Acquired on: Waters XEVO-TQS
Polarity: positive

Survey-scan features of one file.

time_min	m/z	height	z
1.70	56.529	2.2e6	-
1.70	80.530	2.1e6	-
1.72	67.793	2.5e6	-
1.72	155.224	2.1e6	-
1.74	279.842	2.5e6	-
1.75	160.921	2.3e6	-
1.75	178.586	2.2e6	-
1.77	164.569	2.6e6	-
1.77	124.246	2.2e6	-
1.77	144.664	1.9e6	-
1.79	124.566	2.6e6	-
1.79	165.145	2.5e6	-
1.80	138.007	2.0e6	-
1.82	117.333	1.9e6	-
1.84	177.114	1.9e6	-
1.87	128.918	3.0e6	-
1.87	128.598	2.4e6	-
1.87	178.778	2.2e6	-
1.87	128.726	2.1e6	-
1.87	111.765	2.0e6	-
1.89	155.224	2.1e6	-
1.89	129.110	2.1e6	-
1.89	160.985	2.0e6	-
1.89	129.174	2.0e6	-
1.90	80.658	2.9e6	-
1.92	219.038	2.2e6	-
1.92	144.856	1.9e6	-
1.94	279.778	3.0e6	-
1.94	128.662	2.0e6	-
1.94	122.774	2.0e6	-
1.96	109.781	2.2e6	-
1.97	154.584	2.4e6	-
1.97	128.854	2.3e6	-
1.97	96.084	2.3e6	-
2.01	56.144	2.9e6	-
2.01	128.982	2.4e6	-
2.01	145.048	2.3e6	-
2.01	157.849	2.0e6	-
2.02	94.612	2.3e6	-
2.02	181.211	2.1e6	-
2.04	165.081	2.8e6	-
2.04	177.050	2.4e6	-
2.06	71.826	2.4e6	-
2.06	71.890	2.2e6	-
2.06	148.504	2.0e6	-
2.07	109.589	2.0e6	-
2.09	97.236	2.2e6	-
2.11	83.283	2.4e6	-
2.11	218.846	2.3e6	-
2.12	82.579	2.6e6	-
2.12	56.593	1.9e6	-
2.14	83.795	2.7e6	-
2.14	280.226	2.4e6	-
2.14	279.970	2.2e6	-
2.16	154.840	2.1e6	-
2.17	124.630	2.2e6	-
2.17	137.367	2.2e6	-
2.17	155.160	2.1e6	-
2.17	218.974	2.1e6	-
2.21	280.034	2.3e6	-
2.22	83.667	2.9e6	-
2.22	181.211	2.2e6	-
2.22	103.828	2.1e6	-
2.22	279.714	1.9e6	-
2.24	110.229	2.8e6	-
2.24	123.862	2.7e6	-
2.24	69.074	2.3e6	-
2.24	132.887	2.1e6	-
2.26	69.650	3.1e6	-
2.27	112.853	2.0e6	-
2.29	85.011	2.3e6	-
2.31	129.046	2.4e6	-
2.31	181.275	2.3e6	-
2.31	154.776	2.1e6	-
2.32	82.643	3.5e6	-
2.32	180.506	2.8e6	-
2.32	179.226	2.7e6	-
2.32	83.219	2.5e6	-
2.32	69.202	2.0e6	-
2.34	84.947	2.7e6	-
2.34	97.300	2.6e6	-
2.37	177.242	2.3e6	-
2.37	178.586	2.1e6	-
2.37	104.212	2.1e6	-
2.39	117.333	2.5e6	-
2.39	109.717	2.1e6	-
2.41	84.883	2.0e6	-
2.46	132.951	2.2e6	-
2.46	161.049	1.9e6	-
2.47	154.520	2.2e6	-
2.47	177.050	2.0e6	-
2.49	122.006	2.0e6	-
2.51	110.037	2.5e6	-
2.51	81.106	2.1e6	-
2.54	153.240	2.5e6	-
2.54	148.696	2.4e6	-
2.54	218.910	2.0e6	-
2.54	140.311	2.0e6	-
2.56	95.124	3.2e6	-
2.56	85.075	2.0e6	-
2.59	69.522	2.2e6	-
2.61	143.063	2.4e6	-
2.62	121.750	2.2e6	-
2.62	157.977	2.2e6	-
2.64	68.625	2.3e6	-
2.64	164.953	2.3e6	-
2.64	164.569	1.9e6	-
2.66	148.824	2.1e6	-
2.67	95.188	3.7e6	-
2.67	160.985	2.4e6	-
2.67	85.843	2.3e6	-
2.67	154.712	2.1e6	-
2.69	133.015	1.9e6	-
2.71	80.530	2.4e6	-
2.71	218.654	1.9e6	-
2.74	94.612	2.3e6	-
2.76	124.886	3.6e6	-
2.76	279.522	2.0e6	-
2.77	178.970	2.7e6	-
2.77	154.648	2.0e6	-
2.79	110.165	2.8e6	-
2.79	119.958	2.7e6	-
2.81	111.893	2.3e6	-
2.82	154.840	2.1e6	-
2.82	124.246	2.0e6	-
2.82	177.178	2.0e6	-
2.87	218.974	3.4e6	-
2.89	58.193	3.8e6	-
2.89	109.653	2.3e6	-
2.89	80.978	2.3e6	-
2.89	85.139	2.1e6	-
2.89	179.290	1.9e6	-
2.91	84.051	2.8e6	-
2.91	70.226	2.6e6	-
2.91	71.826	2.2e6	-
2.91	97.556	2.1e6	-
2.91	176.986	1.9e6	-
2.91	149.016	1.9e6	-
2.92	124.054	2.3e6	-
2.92	71.954	2.0e6	-
2.94	71.698	2.5e6	-
2.94	178.650	2.1e6	-
2.94	112.789	2.0e6	-
2.94	84.627	2.0e6	-
2.96	179.226	2.7e6	-
2.96	69.010	2.3e6	-
2.96	109.269	2.2e6	-
2.96	68.561	2.0e6	-
2.97	152.536	2.6e6	-
2.97	72.082	2.0e6	-
2.99	111.957	2.3e6	-
3.01	99.284	2.6e6	-
3.01	69.074	2.0e6	-
3.01	157.913	2.0e6	-
3.02	109.141	3.3e6	-
3.02	58.449	2.4e6	-
3.02	112.149	2.4e6	-
3.04	143.127	2.0e6	-
3.06	56.273	1.9e6	-
3.07	69.138	2.6e6	-
3.07	218.654	2.1e6	-
3.09	112.981	1.9e6	-
3.09	137.943	1.9e6	-
3.11	96.724	2.9e6	-
3.12	80.658	2.1e6	-
3.14	95.252	2.3e6	-
3.14	95.636	2.2e6	-
3.14	85.075	2.1e6	-
3.16	81.106	2.2e6	-
3.17	95.892	2.3e6	-
3.17	69.522	2.2e6	-
3.17	149.208	1.9e6	-
3.17	135.063	1.9e6	-
3.19	83.155	3.0e6	-
3.19	181.275	2.4e6	-
3.21	280.162	2.0e6	-
3.22	96.212	2.3e6	-
3.22	279.458	2.3e6	-
3.24	96.276	2.9e6	-
3.24	157.849	2.1e6	-
3.24	113.045	2.0e6	-
3.26	148.760	2.2e6	-
3.26	81.683	2.1e6	-
3.28	160.857	2.6e6	-
3.29	148.824	2.4e6	-
3.29	155.096	2.4e6	-
3.29	68.818	2.4e6	-
3.29	279.778	2.0e6	-
3.29	85.075	2.0e6	-
3.31	85.011	2.4e6	-
3.33	97.620	3.0e6	-
3.33	133.143	2.3e6	-
3.33	96.596	2.3e6	-
3.33	97.300	2.2e6	-
3.33	110.293	1.9e6	-
3.34	153.304	2.2e6	-
3.34	94.612	1.9e6	-
3.36	117.397	3.0e6	-
3.36	148.632	2.6e6	-
3.36	94.548	2.1e6	-
3.38	94.740	2.6e6	-
3.38	164.569	2.3e6	-
3.38	138.071	2.1e6	-
3.39	56.721	2.5e6	-
3.41	55.632	2.5e6	-
3.41	155.224	2.2e6	-
3.41	179.226	2.1e6	-
3.44	160.665	1.9e6	-
3.46	68.946	2.5e6	-
3.46	178.778	2.4e6	-
3.46	82.835	2.2e6	-
3.46	83.539	2.2e6	-
3.46	112.789	2.1e6	-
3.46	176.922	2.1e6	-
3.46	142.807	1.9e6	-
3.46	56.529	1.9e6	-
3.48	80.594	2.5e6	-
3.48	177.178	2.4e6	-
3.48	67.793	2.2e6	-
3.48	123.734	2.2e6	-
3.48	149.208	1.9e6	-
3.51	109.973	2.8e6	-
3.51	96.084	2.4e6	-
3.51	69.010	2.3e6	-
3.51	97.556	2.1e6	-
3.51	178.522	2.0e6	-
3.53	56.593	1.9e6	-
3.54	94.612	2.4e6	-
3.54	68.882	2.3e6	-
3.56	98.196	3.0e6	-
3.61	153.176	2.5e6	-
3.61	165.145	2.3e6	-
3.63	80.722	2.3e6	-
3.63	161.177	2.2e6	-
3.64	110.101	3.4e6	-
3.64	112.021	3.0e6	-
3.64	85.011	2.2e6	-
3.64	116.501	1.9e6	-
3.66	82.771	2.9e6	-
3.66	125.334	2.4e6	-
3.66	85.203	2.0e6	-
3.68	67.985	2.7e6	-
3.68	164.697	2.3e6	-
3.68	95.764	2.1e6	-
3.69	202.204	8.9e6	-
3.69	101.588	3.1e6	-
3.69	101.652	3.0e6	-
3.69	101.524	2.3e6	-
3.69	154.776	2.2e6	-
3.69	123.798	2.1e6	-
3.71	202.332	7.6e6	-
3.71	102.036	4.3e6	-
3.71	96.852	3.7e6	-
3.71	101.844	3.4e6	-
3.71	109.845	2.9e6	-
3.71	202.972	2.8e6	-
3.71	179.226	2.6e6	-
3.71	95.252	2.4e6	-
3.71	122.966	2.2e6	-
3.71	68.625	2.1e6	-
3.71	202.908	2.0e6	-
3.73	201.756	7.9e6	-
3.73	102.100	5.3e6	-
3.73	202.524	3.3e6	-
3.73	70.226	3.1e6	-
3.73	203.292	2.3e6	-
3.73	178.650	2.2e6	-
3.73	160.601	2.2e6	-
3.73	178.586	1.9e6	-
3.74	201.884	8.7e6	-
3.74	201.820	8.4e6	-
3.74	202.396	7.5e6	-
3.74	201.692	6.8e6	-
3.74	201.628	6.1e6	-
3.74	102.164	4.5e6	-
3.74	101.716	4.5e6	-
3.74	101.972	4.3e6	-
3.74	101.780	4.1e6	-
3.74	202.460	3.1e6	-
3.74	82.835	2.9e6	-
3.74	82.643	2.4e6	-
3.74	102.356	2.2e6	-
3.74	202.844	2.1e6	-
3.74	120.022	2.0e6	-
3.74	81.042	1.9e6	-
3.74	154.712	1.9e6	-
3.76	102.228	4.7e6	-
3.76	101.908	4.5e6	-
3.76	201.564	4.1e6	-
3.76	102.292	3.0e6	-
3.76	94.676	2.9e6	-
3.78	154.904	2.7e6	-
3.78	84.243	2.5e6	-
3.78	97.300	2.3e6	-
3.78	68.754	2.1e6	-
3.79	96.660	2.5e6	-
3.79	110.037	2.5e6	-
3.79	108.693	2.5e6	-
3.79	84.819	1.9e6	-
3.81	142.679	2.4e6	-
3.81	71.570	2.0e6	-
3.81	280.034	1.9e6	-
3.83	94.804	2.5e6	-
3.83	160.985	2.5e6	-
3.83	161.049	2.0e6	-
3.84	83.283	2.5e6	-
3.88	152.536	3.4e6	-
3.88	68.689	2.2e6	-
3.88	124.182	2.1e6	-
3.88	71.634	2.0e6	-
3.89	56.721	1.9e6	-
3.89	176.602	1.9e6	-
3.93	67.793	2.1e6	-
3.94	165.145	2.0e6	-
3.96	123.734	2.3e6	-
3.98	154.904	2.3e6	-
3.98	161.241	1.9e6	-
3.98	164.505	1.9e6	-
3.99	125.334	2.6e6	-
3.99	58.449	2.2e6	-
4.01	279.906	2.3e6	-
4.01	138.007	2.2e6	-
4.01	219.038	2.1e6	-
4.01	154.840	2.0e6	-
4.01	104.084	1.9e6	-
4.03	154.712	2.2e6	-
4.03	108.629	1.9e6	-
4.04	119.318	3.6e6	-
4.04	279.650	2.2e6	-
4.04	117.397	2.0e6	-
4.04	219.166	1.9e6	-
4.06	176.986	2.0e6	-
4.06	121.942	1.9e6	-
4.08	96.212	2.5e6	-
4.08	112.981	2.2e6	-
4.08	95.764	2.1e6	-
4.09	177.050	2.0e6	-
4.13	155.160	2.2e6	-
4.14	69.714	3.1e6	-
4.14	116.501	2.6e6	-
4.14	161.049	2.2e6	-
4.14	70.290	2.1e6	-
4.14	218.782	2.0e6	-
4.16	124.246	2.6e6	-
4.16	123.990	2.3e6	-
4.16	148.568	2.1e6	-
4.16	218.717	2.0e6	-
4.18	80.914	2.4e6	-
4.18	80.978	2.2e6	-
4.19	123.798	2.4e6	-
4.19	82.579	2.2e6	-
4.19	56.273	1.9e6	-
4.21	117.333	2.7e6	-
4.23	96.148	2.4e6	-
4.24	179.226	3.4e6	-
4.26	280.226	1.9e6	-
4.28	98.516	6.0e6	-
4.28	56.657	3.7e6	-
4.28	179.162	2.6e6	-
4.28	148.696	1.9e6	-
4.29	139.479	7.1e6	-
4.29	68.561	2.9e6	-
4.29	84.307	2.2e6	-
4.29	218.846	2.0e6	-
4.29	95.572	2.0e6	-
4.29	123.862	2.0e6	-
4.29	178.586	1.9e6	-
4.31	139.351	3.1e6	-
4.31	111.893	2.5e6	-
4.31	165.081	2.2e6	-
4.31	69.522	2.0e6	-
4.31	137.943	1.9e6	-
4.33	55.760	3.9e6	-
4.33	111.957	2.2e6	-
4.33	122.902	2.1e6	-
4.34	153.240	2.6e6	-
4.34	155.032	2.4e6	-
4.34	160.921	2.0e6	-
4.34	176.922	1.9e6	-
4.36	140.119	7.3e6	-
4.38	56.465	2.1e6	-
4.38	82.515	2.0e6	-
4.39	99.028	7.8e6	-
4.39	180.826	5.2e6	-
4.39	56.977	4.2e6	-
4.39	57.169	4.0e6	-
4.39	180.506	3.1e6	-
4.39	109.269	2.7e6	-
4.41	98.900	8.5e6	-
4.41	98.708	7.9e6	-
4.41	83.155	3.0e6	-
4.41	112.085	2.8e6	-
4.41	111.381	2.2e6	-
4.41	149.144	2.0e6	-
4.43	56.593	3.2e6	-
4.43	153.176	2.3e6	-
4.43	95.700	2.3e6	-
4.43	81.042	2.1e6	-
4.44	57.233	2.0e6	-
4.46	98.964	8.8e6	-
